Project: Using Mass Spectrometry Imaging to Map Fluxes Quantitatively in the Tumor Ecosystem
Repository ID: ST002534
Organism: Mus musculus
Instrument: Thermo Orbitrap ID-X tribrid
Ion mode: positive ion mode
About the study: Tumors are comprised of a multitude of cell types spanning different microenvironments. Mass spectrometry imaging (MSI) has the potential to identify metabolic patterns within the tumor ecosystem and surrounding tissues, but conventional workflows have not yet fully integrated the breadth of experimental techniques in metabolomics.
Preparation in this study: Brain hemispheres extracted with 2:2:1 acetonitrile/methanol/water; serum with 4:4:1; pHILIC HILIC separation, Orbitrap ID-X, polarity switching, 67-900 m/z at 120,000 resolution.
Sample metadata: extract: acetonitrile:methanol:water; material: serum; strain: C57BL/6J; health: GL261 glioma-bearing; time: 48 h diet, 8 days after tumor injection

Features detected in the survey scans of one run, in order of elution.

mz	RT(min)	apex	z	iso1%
510.355	1.72	1.1e5	-	-
134.096	1.72	1.1e5	-	-
511.359	1.72	7.9e4	-	-
174.128	1.72	7.0e4	-	-
488.358	1.72	6.1e4	-	-
533.391	1.72	5.8e4	-	-
215.175	1.72	5.7e4	-	-
512.362	1.72	5.6e4	-	-
234.149	1.72	3.4e4	-	-
520.361	1.72	3.3e4	-	-
530.306	1.72	3.2e4	-	-
145.979	1.72	3.1e4	-	-
481.312	1.72	2.9e4	-	-
164.143	1.72	2.2e4	-	-
482.361	1.75	1.8e5	-	-
481.303	1.75	1.6e5	1	31
152.107	1.75	1.5e5	-	-
482.324	1.75	1.4e5	1	42
166.123	1.75	1.3e5	-	-
222.149	1.75	1.2e5	-	-
148.112	1.75	1.1e5	-	-
262.238	1.75	1.0e5	-	-
457.303	1.75	9.2e4	1	41
513.366	1.75	9.1e4	-	-
454.293	1.75	8.8e4	-	-
180.102	1.75	8.3e4	-	-
173.409	1.75	8.2e4	-	-
120.081	1.75	8.1e4	-	-
531.386	1.75	5.5e4	-	-
455.296	1.75	4.7e4	-	-
444.332	1.75	4.3e4	-	-
204.138	1.75	4.3e4	-	-
537.405	1.75	3.9e4	-	-
393.329	1.75	3.6e4	-	-
415.202	1.75	3.3e4	-	-
620.437	1.75	2.9e4	-	-
139.123	1.75	1.6e4	-	-
468.308	1.78	1.7e5	-	-
219.208	1.78	1.5e5	-	-
200.201	1.78	1.4e5	-	-
471.319	1.78	1.3e5	-	-
198.149	1.78	1.0e5	-	-
469.312	1.78	9.0e4	-	-
232.227	1.78	8.7e4	-	-
485.334	1.78	8.5e4	1	38
164.107	1.78	7.6e4	-	-
387.170	1.78	7.1e4	-	-
430.348	1.78	6.7e4	2	50
247.166	1.78	5.8e4	-	-
106.053	1.78	5.4e4	-	-
576.411	1.78	5.1e4	-	-
133.063	1.78	5.1e4	-	-
109.076	1.78	3.9e4	-	-
209.165	1.78	3.4e4	-	-
421.343	1.78	2.8e4	-	-
283.174	1.78	2.8e4	-	-
147.092	1.78	2.3e4	-	-
182.118	1.78	2.1e4	-	-
156.138	1.78	2.1e4	-	-
108.068	1.78	2.0e4	-	-
211.144	1.82	1.8e5	-	-
170.118	1.82	1.4e5	-	-
151.112	1.82	1.3e5	-	-
102.091	1.82	1.2e5	-	-
371.265	1.82	9.6e4	-	-
279.134	1.82	9.5e4	-	-
218.203	1.82	8.8e4	-	-
296.189	1.82	8.7e4	-	-
239.139	1.82	8.2e4	-	-
94.065	1.82	7.1e4	-	-
113.071	1.82	6.6e4	-	-
122.060	1.82	6.2e4	-	-
137.096	1.82	5.5e4	-	-
151.087	1.82	4.7e4	-	-
81.070	1.82	4.1e4	-	-
172.097	1.82	3.8e4	-	-
125.060	1.82	3.6e4	-	-
352.197	1.82	3.6e4	-	-
218.201	1.82	3.2e4	-	-
212.128	1.82	3.2e4	-	-
127.087	1.82	3.0e4	-	-
95.049	1.82	2.0e4	-	-
378.240	1.85	1.4e5	-	-
382.272	1.85	1.2e5	-	-
207.134	1.85	1.2e5	-	-
204.196	1.85	6.2e4	-	-
264.268	1.85	5.4e4	-	-
97.076	1.85	5.2e4	-	-
394.303	1.85	3.8e4	-	-
165.091	1.85	3.2e4	-	-
181.122	1.85	2.7e4	-	-
220.133	1.85	2.5e4	-	-
213.149	1.85	1.9e4	-	-
250.093	1.88	1.4e5	-	-
260.186	1.88	9.1e4	-	-
136.076	1.88	4.8e4	-	-
149.023	1.88	1.6e4	-	-
403.233	1.88	1.4e4	-	-
202.107	1.92	1.6e5	-	-
184.097	1.92	7.1e4	-	-
